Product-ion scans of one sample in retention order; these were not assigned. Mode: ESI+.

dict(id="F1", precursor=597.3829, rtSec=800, m_z=[123.0796, 133.0975, 159.0805, 191.1042, 197.1328, 207.1202, 207.1773, 211.1155, 225.1277, 226.1361, 251.1461, 253.1201, 253.1642, 267.1700, 277.1589, 285.1820, 295.1692, 296.1740, 313.1791, 314.1820, 355.1896, 597.3749], RelativeIntensity=[0.047, 0.035, 0.046, 0.029, 0.032, 0.050, 0.104, 0.047, 0.068, 0.033, 0.086, 0.080, 0.041, 0.091, 0.101, 0.033, 0.286, 0.085, 1.000, 0.198, 0.035, 0.138])

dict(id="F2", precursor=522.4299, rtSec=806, m_z=[111.0528, 113.0667, 137.0647, 159.0942, 171.7870, 222.1095, 223.1709, 239.9139, 240.1171, 243.1051, 257.1795, 268.1621, 297.6870, 307.0857, 354.2023, 359.2070, 378.6671, 454.8025, 466.3767, 517.0483, 520.3672, 522.4310], RelativeIntensity=[0.121, 0.145, 0.143, 0.167, 0.172, 0.401, 0.106, 0.132, 0.141, 0.110, 0.126, 0.137, 0.130, 0.101, 0.163, 0.132, 0.115, 0.126, 0.104, 0.110, 0.192, 1.000])

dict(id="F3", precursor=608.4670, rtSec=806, m_z=[135.0775, 159.1178, 163.1100, 175.0739, 235.1262, 237.1300, 258.1487, 267.1776, 276.1549, 277.1594, 295.1692, 304.1571, 313.1779, 314.1795, 322.1595, 336.1832, 353.1725, 364.1722, 434.2965, 435.2975, 606.4339, 608.4709], RelativeIntensity=[0.101, 0.097, 0.130, 0.116, 0.095, 0.101, 0.290, 0.102, 0.285, 0.090, 0.321, 0.122, 0.680, 0.226, 0.168, 0.130, 0.396, 0.112, 0.277, 0.177, 1.000, 0.236])

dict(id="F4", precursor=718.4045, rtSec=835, m_z=[272.2625, 282.2793, 333.1423, 393.1642, 394.1703, 536.5017, 537.5048, 538.5084, 554.5115, 555.5129, 556.5173, 557.3201, 558.3251, 617.3436, 618.3473, 619.3491, 718.3979], RelativeIntensity=[0.023, 0.051, 0.048, 0.179, 0.040, 0.371, 0.167, 0.032, 1.000, 0.506, 0.126, 0.167, 0.053, 0.416, 0.164, 0.034, 0.600])

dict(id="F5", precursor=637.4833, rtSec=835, m_z=[207.1754, 223.1461, 265.1552, 269.1504, 275.1395, 293.1537, 295.1613, 311.1619, 313.1766, 335.1971, 353.2065, 363.2559, 381.2729, 423.2830, 423.3352, 424.2825, 465.3283, 466.3257, 507.3395, 525.3615, 577.4547, 578.4543], RelativeIntensity=[0.113, 0.160, 0.098, 0.112, 0.079, 0.123, 0.094, 0.278, 0.141, 0.119, 0.165, 0.134, 0.225, 0.723, 0.075, 0.212, 0.271, 0.091, 0.135, 0.101, 1.000, 0.283])

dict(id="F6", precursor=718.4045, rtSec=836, m_z=[272.2570, 282.2810, 293.1517, 311.1606, 312.1703, 333.1443, 393.1663, 394.1697, 536.4984, 537.5033, 538.5080, 554.5097, 555.5120, 556.5141, 557.3196, 558.3225, 559.3241, 617.3404, 617.4241, 618.3461, 619.3503, 718.3967], RelativeIntensity=[0.047, 0.042, 0.038, 0.059, 0.033, 0.132, 0.394, 0.099, 0.373, 0.139, 0.042, 0.949, 0.424, 0.086, 0.328, 0.127, 0.030, 0.774, 0.040, 0.280, 0.063, 1.000])

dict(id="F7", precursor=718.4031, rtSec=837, m_z=[265.1599, 272.2561, 293.1614, 294.1517, 311.1611, 312.1660, 333.1454, 393.1651, 394.1723, 529.3341, 536.5020, 537.5010, 538.5161, 554.5114, 555.5112, 556.5131, 557.3243, 558.3303, 617.3404, 618.3447, 619.3452, 718.3965], RelativeIntensity=[0.032, 0.025, 0.030, 0.022, 0.058, 0.030, 0.071, 0.232, 0.054, 0.024, 0.194, 0.098, 0.020, 0.709, 0.259, 0.046, 0.157, 0.083, 0.529, 0.145, 0.053, 1.000])

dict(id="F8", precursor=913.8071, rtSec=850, m_z=[109.1010, 123.1170, 149.1328, 161.1326, 163.1483, 177.1635, 189.1637, 203.1799, 205.1951, 207.1745, 217.1952, 219.1754, 219.2116, 231.2094, 233.2261, 297.2570, 381.3516, 421.3814, 422.3842, 439.3920, 440.3960, 457.4039], RelativeIntensity=[0.072, 0.082, 0.131, 0.081, 0.086, 0.072, 0.075, 0.060, 0.068, 0.151, 0.065, 0.053, 0.097, 0.099, 0.081, 0.054, 0.151, 0.476, 0.173, 1.000, 0.292, 0.050])

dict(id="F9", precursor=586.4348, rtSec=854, m_z=[163.0740, 181.0505, 193.0477, 207.0674, 209.0811, 211.0590, 213.0759, 229.0694, 235.0609, 253.0700, 254.0754, 269.1378, 285.1307, 309.1328, 310.1341, 341.1952, 383.2054, 397.2563, 398.2597, 399.2679, 439.2661, 440.2731], RelativeIntensity=[0.085, 0.216, 0.124, 0.070, 0.151, 0.202, 0.655, 0.238, 0.100, 1.000, 0.127, 0.317, 0.234, 0.670, 0.092, 0.067, 0.360, 0.268, 0.078, 0.252, 0.296, 0.084])

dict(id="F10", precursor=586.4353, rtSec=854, m_z=[163.0730, 181.0495, 193.0503, 207.0659, 209.0813, 211.0587, 213.0753, 229.0709, 235.0598, 253.0705, 254.0730, 267.1228, 269.1373, 285.1337, 309.1324, 310.1357, 341.1938, 383.2049, 384.2076, 397.2549, 399.2709, 439.2680], RelativeIntensity=[0.080, 0.240, 0.098, 0.074, 0.145, 0.194, 0.297, 0.256, 0.071, 1.000, 0.114, 0.100, 0.129, 0.290, 0.687, 0.129, 0.085, 0.397, 0.115, 0.236, 0.118, 0.260])

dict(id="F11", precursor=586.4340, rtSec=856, m_z=[163.0742, 181.0489, 193.0511, 209.0804, 211.0598, 213.0762, 229.0708, 235.0591, 253.0709, 254.0746, 267.1213, 269.1371, 285.1327, 286.1360, 309.1327, 310.1369, 383.2051, 384.2060, 397.2551, 399.2733, 439.2669, 440.2711], RelativeIntensity=[0.107, 0.272, 0.129, 0.151, 0.277, 0.616, 0.181, 0.060, 1.000, 0.084, 0.085, 0.108, 0.513, 0.066, 0.690, 0.109, 0.442, 0.095, 0.159, 0.112, 0.247, 0.072])

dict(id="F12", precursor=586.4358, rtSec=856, m_z=[149.0596, 163.0757, 181.0493, 193.0501, 209.0797, 211.0606, 213.0757, 214.0780, 229.0719, 253.0716, 254.0737, 267.1233, 269.1372, 285.1323, 286.1366, 309.1330, 325.2013, 383.2045, 397.2560, 399.2729, 439.2673, 455.3345], RelativeIntensity=[0.099, 0.101, 0.216, 0.173, 0.143, 0.306, 0.990, 0.089, 0.182, 1.000, 0.135, 0.160, 0.232, 0.731, 0.127, 0.607, 0.144, 0.454, 0.131, 0.195, 0.277, 0.144])

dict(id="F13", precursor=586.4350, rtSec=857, m_z=[163.0765, 181.0485, 193.0496, 195.0674, 209.0796, 211.0614, 213.0760, 229.0712, 235.0600, 253.0701, 267.1227, 269.1387, 285.1327, 286.1350, 287.1479, 309.1318, 325.1982, 383.2053, 397.2586, 399.2714, 439.2650, 455.3356], RelativeIntensity=[0.060, 0.128, 0.139, 0.060, 0.101, 0.271, 1.000, 0.086, 0.059, 0.586, 0.173, 0.188, 0.601, 0.095, 0.071, 0.337, 0.080, 0.189, 0.101, 0.175, 0.120, 0.086])

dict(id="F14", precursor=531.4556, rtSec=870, m_z=[88.0750, 89.0893, 163.1185, 173.1334, 178.9655, 203.1775, 215.1814, 237.1291, 253.1340, 266.9360, 267.1845, 277.1649, 295.1664, 296.1730, 309.2420, 313.1778, 314.1827, 337.1797, 355.1857, 453.3670, 454.3748, 529.3606], RelativeIntensity=[0.953, 0.112, 0.095, 0.222, 0.101, 0.247, 0.188, 0.094, 0.155, 0.108, 0.167, 0.155, 1.000, 0.345, 0.093, 0.238, 0.101, 0.162, 0.160, 0.279, 0.195, 0.131])

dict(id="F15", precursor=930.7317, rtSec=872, m_z=[97.1014, 261.2194, 437.3970, 438.4012, 439.4067, 454.4232, 714.6334, 715.6456, 732.6467, 733.6492, 734.6537, 750.6573, 751.6604, 752.6638, 768.6661, 769.6741, 770.6779, 876.6896, 877.7077, 894.6985, 912.7102, 913.7147], RelativeIntensity=[0.029, 0.044, 1.000, 0.292, 0.044, 0.037, 0.102, 0.034, 0.495, 0.204, 0.054, 0.730, 0.377, 0.063, 0.193, 0.109, 0.038, 0.050, 0.028, 0.042, 0.219, 0.111])

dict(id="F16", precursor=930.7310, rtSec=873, m_z=[261.2222, 437.3968, 438.4005, 439.4009, 636.5540, 714.6324, 732.6457, 733.6494, 734.6583, 750.6584, 751.6603, 752.6620, 768.6685, 769.6728, 770.6876, 876.6872, 877.6961, 894.6986, 912.7095, 913.7129, 914.7256, 930.7247], RelativeIntensity=[0.040, 1.000, 0.294, 0.033, 0.028, 0.072, 0.479, 0.213, 0.064, 0.724, 0.341, 0.087, 0.227, 0.115, 0.040, 0.050, 0.035, 0.058, 0.261, 0.143, 0.035, 0.036])

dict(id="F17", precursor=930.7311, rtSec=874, m_z=[243.2120, 261.2206, 279.2362, 437.3965, 438.3988, 454.4227, 714.6368, 715.6337, 732.6476, 732.7374, 733.6487, 734.6514, 750.6584, 751.6589, 752.6639, 768.6671, 769.6661, 770.6773, 876.6884, 894.6890, 912.7104, 913.7175], RelativeIntensity=[0.027, 0.046, 0.031, 1.000, 0.285, 0.039, 0.074, 0.047, 0.471, 0.025, 0.223, 0.034, 0.724, 0.394, 0.072, 0.209, 0.116, 0.028, 0.045, 0.040, 0.219, 0.123])

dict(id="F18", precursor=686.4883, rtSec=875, m_z=[205.0843, 223.1000, 233.0809, 251.0912, 252.0947, 269.1014, 270.1040, 307.1522, 308.1526, 309.1519, 311.1101, 325.1640, 326.1665, 327.1744, 367.1757, 381.2229, 385.1860, 437.2870, 438.2885, 497.3056, 498.3159, 609.4369], RelativeIntensity=[0.108, 0.030, 0.068, 0.676, 0.091, 0.344, 0.056, 0.080, 0.092, 0.054, 0.067, 1.000, 0.202, 0.038, 0.073, 0.072, 0.062, 0.118, 0.040, 0.121, 0.037, 0.070])

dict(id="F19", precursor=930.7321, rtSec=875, m_z=[261.2217, 278.2463, 279.2324, 437.3974, 438.3991, 439.4044, 714.6357, 715.6348, 732.6461, 733.6480, 734.6501, 750.6583, 751.6609, 752.6662, 768.6662, 769.6758, 770.6706, 876.6898, 894.6968, 912.7105, 913.7115, 914.7142], RelativeIntensity=[0.050, 0.026, 0.035, 1.000, 0.253, 0.038, 0.062, 0.045, 0.429, 0.204, 0.029, 0.666, 0.289, 0.071, 0.203, 0.088, 0.031, 0.037, 0.046, 0.226, 0.131, 0.030])

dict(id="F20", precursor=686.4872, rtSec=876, m_z=[205.0840, 223.0967, 233.0810, 251.0912, 252.0959, 269.1013, 270.1048, 307.1546, 308.1499, 309.1526, 311.1106, 325.1634, 326.1667, 367.1755, 381.2270, 382.2240, 385.1839, 437.2879, 438.2906, 497.3065, 498.3140, 609.4319], RelativeIntensity=[0.077, 0.052, 0.092, 0.858, 0.155, 0.438, 0.036, 0.068, 0.088, 0.047, 0.082, 1.000, 0.215, 0.076, 0.106, 0.034, 0.081, 0.173, 0.049, 0.142, 0.036, 0.074])

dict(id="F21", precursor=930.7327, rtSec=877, m_z=[261.2202, 278.2463, 437.3964, 438.4005, 439.4052, 664.5796, 714.6327, 732.6487, 733.6494, 734.6492, 750.6575, 751.6611, 752.6641, 768.6672, 769.6732, 770.6786, 876.6857, 894.7005, 912.7113, 913.7175, 914.7147, 930.7245], RelativeIntensity=[0.041, 0.035, 1.000, 0.292, 0.035, 0.028, 0.056, 0.488, 0.253, 0.053, 0.795, 0.365, 0.098, 0.274, 0.113, 0.044, 0.056, 0.050, 0.281, 0.146, 0.037, 0.047])

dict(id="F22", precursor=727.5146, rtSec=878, m_z=[88.0744, 209.0954, 235.0903, 249.1371, 251.1376, 269.1229, 279.0877, 293.1536, 294.1502, 297.0973, 298.1011, 311.1646, 312.1741, 351.1429, 407.2001, 409.2237, 410.2296, 410.3945, 521.3414, 649.4677, 725.5626, 727.5060], RelativeIntensity=[0.084, 0.078, 0.101, 0.083, 0.074, 0.070, 1.000, 0.231, 0.092, 0.824, 0.097, 0.484, 0.111, 0.127, 0.098, 0.291, 0.089, 0.074, 0.087, 0.088, 0.070, 0.523])

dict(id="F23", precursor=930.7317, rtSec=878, m_z=[261.2205, 278.2475, 279.2349, 437.3973, 438.4003, 664.5794, 714.6398, 715.6390, 732.6470, 733.6530, 734.6554, 750.6562, 751.6599, 752.6618, 768.6669, 769.6682, 770.6827, 876.6965, 894.7089, 912.7100, 913.7131, 930.7263], RelativeIntensity=[0.049, 0.031, 0.035, 1.000, 0.247, 0.031, 0.086, 0.027, 0.479, 0.217, 0.051, 0.681, 0.338, 0.068, 0.245, 0.107, 0.029, 0.044, 0.046, 0.242, 0.139, 0.049])

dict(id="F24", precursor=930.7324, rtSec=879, m_z=[261.2208, 278.2469, 279.2303, 437.3968, 438.4002, 439.3999, 664.5891, 714.6345, 715.6383, 732.6466, 733.6493, 734.6589, 750.6567, 751.6606, 752.6615, 768.6680, 769.6725, 770.6780, 876.6840, 894.6995, 912.7113, 913.7181], RelativeIntensity=[0.049, 0.036, 0.033, 1.000, 0.308, 0.036, 0.030, 0.081, 0.029, 0.540, 0.240, 0.052, 0.697, 0.379, 0.079, 0.271, 0.112, 0.031, 0.049, 0.048, 0.240, 0.126])

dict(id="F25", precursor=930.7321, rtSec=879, m_z=[261.2196, 278.2479, 437.3963, 438.4008, 439.4046, 664.5817, 714.6370, 715.6346, 732.6478, 733.6486, 734.6450, 750.6570, 751.6603, 752.6654, 768.6669, 769.6695, 770.6803, 876.6904, 894.6958, 912.7089, 913.7115, 930.7205], RelativeIntensity=[0.039, 0.030, 1.000, 0.255, 0.042, 0.030, 0.069, 0.040, 0.470, 0.253, 0.047, 0.804, 0.390, 0.080, 0.275, 0.130, 0.037, 0.057, 0.049, 0.271, 0.148, 0.057])

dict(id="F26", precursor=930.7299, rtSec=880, m_z=[261.2260, 278.2463, 279.2302, 437.3968, 438.3997, 439.4026, 714.6371, 715.6445, 732.6459, 733.6478, 734.6490, 750.6566, 751.6581, 752.6674, 768.6667, 769.6696, 770.6714, 876.6837, 894.6967, 912.7111, 913.7152, 930.7176], RelativeIntensity=[0.035, 0.034, 0.036, 1.000, 0.327, 0.059, 0.072, 0.029, 0.495, 0.191, 0.039, 0.844, 0.399, 0.103, 0.291, 0.141, 0.040, 0.039, 0.048, 0.259, 0.162, 0.054])

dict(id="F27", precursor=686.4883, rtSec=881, m_z=[205.0863, 233.0824, 251.0916, 252.0950, 253.1072, 269.1010, 270.1068, 308.1486, 309.1501, 311.1109, 325.1623, 326.1652, 367.1743, 381.2265, 382.2287, 385.1848, 437.2845, 438.2883, 497.3081, 498.3069, 553.3762, 609.4322], RelativeIntensity=[0.054, 0.053, 0.951, 0.163, 0.051, 0.367, 0.051, 0.210, 0.125, 0.157, 1.000, 0.175, 0.173, 0.328, 0.115, 0.080, 0.194, 0.049, 0.321, 0.077, 0.050, 0.112])

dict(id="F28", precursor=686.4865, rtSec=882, m_z=[205.0866, 233.0807, 251.0904, 252.0924, 269.1018, 270.1024, 307.1494, 308.1485, 309.1547, 311.1141, 325.1623, 326.1662, 364.2095, 365.2142, 367.1743, 381.2252, 382.2221, 437.2901, 495.3488, 497.3043, 498.3106, 609.4333], RelativeIntensity=[0.068, 0.061, 0.771, 0.094, 0.478, 0.086, 0.055, 0.319, 0.113, 0.155, 1.000, 0.160, 0.068, 0.055, 0.144, 0.192, 0.052, 0.123, 0.055, 0.179, 0.083, 0.058])

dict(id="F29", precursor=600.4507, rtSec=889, m_z=[151.0757, 179.0705, 197.0805, 207.0661, 225.0760, 226.0792, 227.0845, 243.0856, 281.1385, 282.1396, 299.1480, 300.1512, 337.2006, 411.2726, 412.2739, 467.3362], RelativeIntensity=[0.022, 0.052, 0.052, 0.082, 1.000, 0.134, 0.021, 0.033, 0.181, 0.030, 0.126, 0.022, 0.038, 0.202, 0.059, 0.072])

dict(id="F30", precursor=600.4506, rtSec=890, m_z=[161.0594, 179.0707, 189.0546, 197.0815, 207.0652, 225.0764, 226.0798, 243.0882, 281.1385, 282.1399, 299.1476, 300.1509, 337.2030, 411.2728, 412.2754, 467.3346, 523.3963], RelativeIntensity=[0.035, 0.055, 0.023, 0.041, 0.111, 1.000, 0.124, 0.043, 0.263, 0.046, 0.209, 0.029, 0.026, 0.260, 0.065, 0.047, 0.029])

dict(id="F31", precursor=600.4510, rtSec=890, m_z=[161.0598, 179.0701, 189.0552, 197.0807, 207.0659, 208.0685, 225.0765, 226.0791, 227.0847, 243.0861, 281.1381, 282.1414, 299.1479, 300.1522, 411.2737, 412.2751, 467.3331, 523.3956], RelativeIntensity=[0.056, 0.048, 0.023, 0.025, 0.135, 0.023, 1.000, 0.128, 0.024, 0.054, 0.333, 0.048, 0.269, 0.045, 0.303, 0.071, 0.030, 0.029])

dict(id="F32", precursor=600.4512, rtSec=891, m_z=[161.0593, 179.0709, 189.0553, 197.0814, 207.0658, 225.0765, 226.0793, 227.0840, 243.0862, 281.1383, 282.1405, 299.1482, 300.1513, 393.2620, 411.2728, 412.2773, 523.3972], RelativeIntensity=[0.066, 0.067, 0.043, 0.026, 0.173, 1.000, 0.123, 0.026, 0.063, 0.372, 0.065, 0.331, 0.045, 0.022, 0.341, 0.079, 0.037])

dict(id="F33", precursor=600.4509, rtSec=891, m_z=[133.0647, 161.0597, 179.0705, 189.0542, 207.0654, 208.0670, 225.0763, 226.0794, 227.0872, 243.0874, 281.1377, 282.1401, 299.1485, 300.1518, 393.2594, 411.2731, 412.2759, 523.3951], RelativeIntensity=[0.022, 0.070, 0.075, 0.031, 0.163, 0.023, 1.000, 0.129, 0.021, 0.064, 0.377, 0.061, 0.347, 0.052, 0.022, 0.348, 0.099, 0.030])

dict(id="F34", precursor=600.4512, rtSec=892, m_z=[133.0637, 161.0614, 179.0702, 189.0551, 197.0799, 207.0652, 208.0693, 225.0764, 226.0795, 227.0853, 243.0862, 253.1428, 281.1388, 282.1424, 299.1485, 300.1528, 411.2727, 412.2773, 523.3961], RelativeIntensity=[0.021, 0.073, 0.063, 0.032, 0.021, 0.176, 0.023, 1.000, 0.122, 0.026, 0.042, 0.020, 0.356, 0.067, 0.328, 0.048, 0.269, 0.067, 0.028])

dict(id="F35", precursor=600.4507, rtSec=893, m_z=[161.0594, 179.0715, 189.0544, 197.0814, 207.0649, 208.0690, 225.0761, 226.0781, 227.0875, 243.0853, 281.1381, 282.1400, 299.1480, 300.1519, 411.2723, 412.2768, 523.3990], RelativeIntensity=[0.052, 0.072, 0.035, 0.023, 0.165, 0.022, 1.000, 0.113, 0.034, 0.046, 0.343, 0.053, 0.312, 0.051, 0.239, 0.059, 0.025])

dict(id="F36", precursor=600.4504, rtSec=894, m_z=[161.0602, 179.0696, 189.0543, 207.0657, 225.0760, 226.0798, 227.0901, 243.0863, 263.1284, 281.1380, 282.1400, 299.1476, 300.1517, 411.2730, 412.2744, 523.3945], RelativeIntensity=[0.061, 0.049, 0.025, 0.149, 1.000, 0.128, 0.041, 0.051, 0.025, 0.266, 0.045, 0.347, 0.054, 0.247, 0.071, 0.026])

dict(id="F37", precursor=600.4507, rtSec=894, m_z=[161.0598, 179.0710, 189.0540, 197.0815, 207.0655, 225.0759, 226.0793, 227.0890, 243.0849, 263.1260, 281.1369, 282.1412, 299.1483, 300.1524, 411.2726, 412.2742, 523.3961], RelativeIntensity=[0.056, 0.067, 0.036, 0.027, 0.145, 1.000, 0.143, 0.034, 0.040, 0.029, 0.223, 0.039, 0.368, 0.053, 0.255, 0.064, 0.040])

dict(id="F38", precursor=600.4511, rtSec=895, m_z=[161.0602, 179.0706, 189.0541, 197.0824, 207.0658, 225.0761, 226.0792, 227.0867, 243.0874, 263.1257, 281.1375, 282.1398, 299.1479, 300.1516, 411.2729, 412.2762, 523.3955], RelativeIntensity=[0.055, 0.067, 0.030, 0.025, 0.133, 1.000, 0.120, 0.031, 0.038, 0.038, 0.162, 0.031, 0.363, 0.069, 0.177, 0.046, 0.024])

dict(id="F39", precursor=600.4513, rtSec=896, m_z=[133.0645, 161.0594, 179.0705, 189.0542, 207.0657, 225.0762, 226.0789, 227.0875, 243.0863, 263.1285, 281.1378, 282.1403, 299.1483, 300.1524, 411.2718, 412.2739, 523.3964], RelativeIntensity=[0.022, 0.053, 0.061, 0.030, 0.139, 1.000, 0.119, 0.030, 0.046, 0.044, 0.160, 0.027, 0.359, 0.054, 0.162, 0.038, 0.028])

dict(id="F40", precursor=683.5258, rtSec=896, m_z=[102.0915, 251.0913, 262.1435, 269.1006, 290.1378, 306.1334, 308.1487, 309.1527, 310.1541, 325.1656, 326.1596, 362.1923, 364.2094, 365.2109, 382.2198, 383.2233, 420.2699, 437.2829, 494.3450, 495.3472, 606.4710, 607.4702], RelativeIntensity=[0.037, 0.128, 0.038, 0.064, 0.061, 0.061, 1.000, 0.176, 0.022, 0.093, 0.072, 0.028, 0.218, 0.041, 0.237, 0.055, 0.033, 0.034, 0.231, 0.074, 0.036, 0.022])

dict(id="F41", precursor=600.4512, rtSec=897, m_z=[133.0645, 161.0597, 179.0708, 189.0548, 197.0805, 207.0657, 225.0763, 226.0798, 243.0866, 263.1274, 264.1252, 281.1378, 282.1407, 299.1489, 300.1522, 337.1992, 411.2731, 412.2766, 523.3990], RelativeIntensity=[0.025, 0.052, 0.071, 0.035, 0.022, 0.153, 1.000, 0.132, 0.045, 0.041, 0.024, 0.187, 0.041, 0.331, 0.052, 0.028, 0.166, 0.045, 0.026])

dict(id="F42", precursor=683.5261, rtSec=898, m_z=[102.0923, 233.0782, 244.1328, 251.0916, 262.1429, 269.0984, 290.1360, 306.1316, 307.1461, 308.1489, 309.1513, 325.1650, 326.1610, 364.2106, 365.2145, 382.2185, 383.2241, 420.2720, 437.2857, 494.3452, 495.3499, 606.4681], RelativeIntensity=[0.029, 0.025, 0.022, 0.114, 0.040, 0.032, 0.054, 0.054, 0.027, 1.000, 0.162, 0.087, 0.078, 0.208, 0.042, 0.209, 0.042, 0.036, 0.026, 0.211, 0.063, 0.039])

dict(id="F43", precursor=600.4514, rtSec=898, m_z=[161.0599, 179.0704, 189.0544, 197.0815, 207.0655, 225.0762, 226.0789, 227.0823, 243.0858, 263.1273, 264.1236, 281.1379, 282.1404, 299.1485, 300.1506, 337.1989, 411.2717, 412.2741, 523.3934], RelativeIntensity=[0.051, 0.070, 0.025, 0.024, 0.148, 1.000, 0.135, 0.023, 0.050, 0.034, 0.033, 0.194, 0.035, 0.292, 0.044, 0.036, 0.166, 0.043, 0.023])

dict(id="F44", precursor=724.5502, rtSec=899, m_z=[81.0675, 157.0664, 161.0965, 195.1137, 209.0975, 246.1490, 265.1529, 290.1372, 293.1743, 297.0968, 311.1633, 318.1411, 336.1435, 337.1511, 354.1565, 409.3904, 411.2167, 466.2761, 538.3454, 539.3534, 578.3957, 724.5444], RelativeIntensity=[0.067, 0.074, 0.132, 0.066, 0.078, 0.077, 0.133, 0.139, 0.073, 0.196, 0.341, 0.083, 1.000, 0.137, 0.161, 0.087, 0.063, 0.206, 0.064, 0.065, 0.179, 0.840])

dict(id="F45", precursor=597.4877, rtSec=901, m_z=[179.0708, 190.1254, 192.1380, 207.0661, 225.0763, 243.0858, 262.1075, 264.1228, 265.1272, 280.1174, 281.1375, 282.1335, 283.1347, 299.1486, 336.1788, 337.1991, 338.1945, 339.1971, 411.2722, 450.3209, 467.3351, 523.3957], RelativeIntensity=[0.064, 0.050, 0.096, 0.149, 0.982, 0.063, 0.145, 1.000, 0.155, 0.061, 0.188, 0.272, 0.044, 0.189, 0.064, 0.088, 0.391, 0.074, 0.286, 0.033, 0.036, 0.041])

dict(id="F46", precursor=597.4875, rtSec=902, m_z=[163.1140, 190.1237, 192.1394, 207.0649, 225.0753, 236.1275, 262.1066, 263.1131, 264.1227, 265.1255, 280.1170, 281.1375, 282.1332, 283.1355, 299.1500, 336.1797, 337.1911, 338.1955, 339.1983, 394.2580, 411.2723, 523.3939], RelativeIntensity=[0.034, 0.053, 0.093, 0.087, 0.489, 0.035, 0.141, 0.038, 1.000, 0.171, 0.056, 0.155, 0.351, 0.040, 0.110, 0.085, 0.070, 0.392, 0.096, 0.031, 0.176, 0.032])

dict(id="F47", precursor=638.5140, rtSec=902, m_z=[88.0792, 120.9071, 121.1564, 135.0795, 159.0894, 161.0911, 225.1301, 239.1402, 251.1118, 265.1676, 267.1679, 275.1362, 283.1651, 285.1927, 295.1629, 311.1634, 313.1786, 314.1815, 317.1964, 335.1931, 424.2820, 638.5093], RelativeIntensity=[0.153, 0.092, 0.090, 0.093, 0.225, 0.200, 0.189, 0.134, 0.105, 0.252, 0.115, 0.106, 0.111, 0.126, 0.313, 0.278, 1.000, 0.221, 0.101, 0.162, 0.099, 0.305])

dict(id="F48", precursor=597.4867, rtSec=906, m_z=[190.1243, 192.1387, 207.0648, 220.0970, 225.0757, 236.1279, 262.1065, 263.1092, 264.1227, 265.1257, 280.1158, 281.1327, 282.1331, 283.1353, 299.1464, 336.1778, 337.1952, 338.1955, 339.1971, 394.2572, 411.2697, 448.2990], RelativeIntensity=[0.043, 0.106, 0.030, 0.026, 0.084, 0.033, 0.227, 0.043, 1.000, 0.165, 0.127, 0.053, 0.340, 0.070, 0.027, 0.077, 0.054, 0.295, 0.067, 0.051, 0.028, 0.048])

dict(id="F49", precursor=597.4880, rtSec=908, m_z=[163.1116, 190.1220, 192.1380, 220.0973, 225.0763, 236.1282, 262.1061, 263.1098, 264.1228, 265.1248, 280.1173, 281.1224, 282.1328, 283.1361, 318.1696, 336.1779, 337.1927, 338.1942, 339.1986, 394.2564, 411.2727, 448.3032], RelativeIntensity=[0.030, 0.067, 0.110, 0.026, 0.065, 0.040, 0.253, 0.043, 1.000, 0.166, 0.124, 0.036, 0.410, 0.065, 0.037, 0.098, 0.065, 0.264, 0.056, 0.030, 0.023, 0.037])

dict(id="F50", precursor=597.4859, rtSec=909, m_z=[163.1115, 190.1215, 192.1384, 220.0954, 225.0750, 236.1307, 262.1071, 263.1116, 264.1227, 265.1255, 280.1183, 281.1236, 282.1324, 283.1355, 318.1655, 336.1788, 337.1937, 338.1944, 339.1967, 394.2586, 411.2718, 448.3059], RelativeIntensity=[0.032, 0.047, 0.097, 0.028, 0.048, 0.035, 0.211, 0.038, 1.000, 0.160, 0.116, 0.035, 0.342, 0.053, 0.033, 0.054, 0.038, 0.333, 0.053, 0.036, 0.027, 0.043])

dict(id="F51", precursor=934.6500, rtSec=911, m_z=[219.1741, 259.1684, 415.1742, 471.2355, 527.2984, 528.3014, 581.2363, 583.3593, 637.2985, 638.3017, 639.4252, 675.3496, 693.3603, 694.3643, 731.4113, 749.4239, 750.4272, 751.4280, 805.4861, 806.4884, 861.5469, 934.6381], RelativeIntensity=[0.078, 0.123, 0.125, 0.234, 0.462, 0.147, 0.139, 0.120, 0.345, 0.121, 0.099, 0.087, 0.596, 0.255, 0.155, 0.876, 0.432, 0.102, 0.282, 0.144, 0.084, 1.000])

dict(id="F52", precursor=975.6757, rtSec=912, m_z=[105.0621, 205.0685, 205.1287, 219.1735, 259.1664, 261.2172, 437.3920, 438.3954, 454.4295, 487.2522, 571.2990, 732.6449, 733.6427, 734.6353, 734.6703, 750.6687, 751.6468, 768.6679, 769.6622, 973.6619, 973.6791, 975.6616], RelativeIntensity=[0.010, 0.010, 0.014, 0.018, 0.012, 0.021, 0.060, 0.033, 0.009, 0.009, 0.009, 0.022, 0.030, 0.018, 0.014, 0.025, 0.036, 0.009, 0.009, 0.016, 0.019, 1.000])

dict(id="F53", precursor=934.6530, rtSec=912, m_z=[219.1752, 415.1748, 471.2367, 527.2995, 528.3016, 581.2363, 583.3613, 637.2992, 638.3015, 639.4230, 675.3506, 693.3618, 694.3648, 731.4138, 732.4152, 749.4255, 750.4275, 751.4302, 805.4870, 806.4888, 861.5468, 934.6425], RelativeIntensity=[0.051, 0.116, 0.170, 0.358, 0.113, 0.123, 0.094, 0.279, 0.105, 0.078, 0.079, 0.511, 0.208, 0.138, 0.062, 0.919, 0.339, 0.075, 0.221, 0.111, 0.063, 1.000])

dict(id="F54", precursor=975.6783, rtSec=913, m_z=[205.1220, 259.1732, 261.2284, 278.2529, 437.3954, 438.4046, 459.1814, 571.3038, 715.6460, 719.3751, 732.6467, 733.6486, 734.6434, 750.6564, 751.6667, 973.6646, 975.6653], RelativeIntensity=[0.006, 0.009, 0.005, 0.006, 0.028, 0.022, 0.006, 0.006, 0.007, 0.007, 0.017, 0.017, 0.006, 0.017, 0.029, 0.008, 1.000])

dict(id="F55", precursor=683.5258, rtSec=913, m_z=[102.0916, 191.1806, 205.1952, 251.0897, 288.1204, 290.1374, 293.1804, 306.1304, 307.1364, 308.1439, 309.1435, 309.1526, 311.1797, 326.1543, 362.1964, 363.1987, 364.2157, 380.1949, 409.3806, 410.3824, 493.3317, 494.3351], RelativeIntensity=[0.118, 0.200, 0.122, 0.141, 0.205, 0.139, 0.314, 1.000, 0.233, 0.873, 0.130, 0.127, 0.173, 0.123, 0.283, 0.144, 0.141, 0.165, 0.464, 0.155, 0.131, 0.211])

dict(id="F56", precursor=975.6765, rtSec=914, m_z=[205.1216, 732.6471, 733.6497, 750.6538, 751.6619, 975.6661], RelativeIntensity=[0.008, 0.007, 0.010, 0.007, 0.009, 1.000])

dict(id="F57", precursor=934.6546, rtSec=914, m_z=[415.1744, 471.2369, 527.3002, 528.3025, 581.2368, 583.3608, 637.3004, 638.3032, 639.4229, 675.3509, 693.3638, 694.3651, 695.3683, 731.4139, 732.4167, 749.4272, 750.4286, 751.4295, 805.4883, 806.4908, 861.5503, 934.6419], RelativeIntensity=[0.090, 0.123, 0.386, 0.087, 0.099, 0.077, 0.346, 0.089, 0.070, 0.073, 0.684, 0.199, 0.039, 0.121, 0.058, 1.000, 0.348, 0.064, 0.224, 0.084, 0.049, 0.521])

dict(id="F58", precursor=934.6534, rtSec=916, m_z=[219.1751, 415.1751, 471.2368, 527.2999, 528.3027, 581.2374, 583.3612, 637.3000, 638.3028, 639.4246, 675.3500, 693.3631, 694.3660, 731.4136, 732.4168, 749.4269, 750.4288, 751.4299, 805.4883, 806.4901, 861.5504, 934.6435], RelativeIntensity=[0.044, 0.102, 0.148, 0.350, 0.103, 0.116, 0.090, 0.285, 0.100, 0.082, 0.078, 0.612, 0.188, 0.136, 0.066, 1.000, 0.381, 0.075, 0.274, 0.115, 0.065, 0.760])

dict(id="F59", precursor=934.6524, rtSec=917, m_z=[415.1747, 471.2371, 472.2388, 527.2986, 528.3026, 581.2363, 583.3609, 637.2991, 638.3007, 639.4230, 675.3494, 693.3611, 694.3658, 731.4144, 732.4174, 749.4238, 750.4284, 751.4296, 805.4873, 806.4898, 861.5491, 934.6406], RelativeIntensity=[0.116, 0.192, 0.048, 0.398, 0.127, 0.130, 0.099, 0.313, 0.099, 0.086, 0.077, 0.514, 0.199, 0.129, 0.058, 0.771, 0.354, 0.078, 0.253, 0.130, 0.073, 1.000])

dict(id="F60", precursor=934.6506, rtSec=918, m_z=[415.1745, 471.2365, 472.2389, 527.2990, 528.3006, 581.2367, 583.3586, 637.2993, 638.2991, 639.4214, 675.3504, 693.3616, 694.3641, 731.4109, 732.4167, 749.4235, 750.4271, 751.4281, 805.4865, 806.4892, 861.5452, 934.6388], RelativeIntensity=[0.098, 0.172, 0.047, 0.391, 0.114, 0.119, 0.088, 0.273, 0.087, 0.068, 0.066, 0.472, 0.183, 0.125, 0.050, 0.775, 0.370, 0.075, 0.261, 0.137, 0.075, 1.000])

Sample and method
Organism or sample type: Euphorbia abdelkuri
Acquired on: Maxis II q-TOF
Preparation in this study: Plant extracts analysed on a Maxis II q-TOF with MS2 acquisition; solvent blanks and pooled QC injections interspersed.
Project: Various plant parts
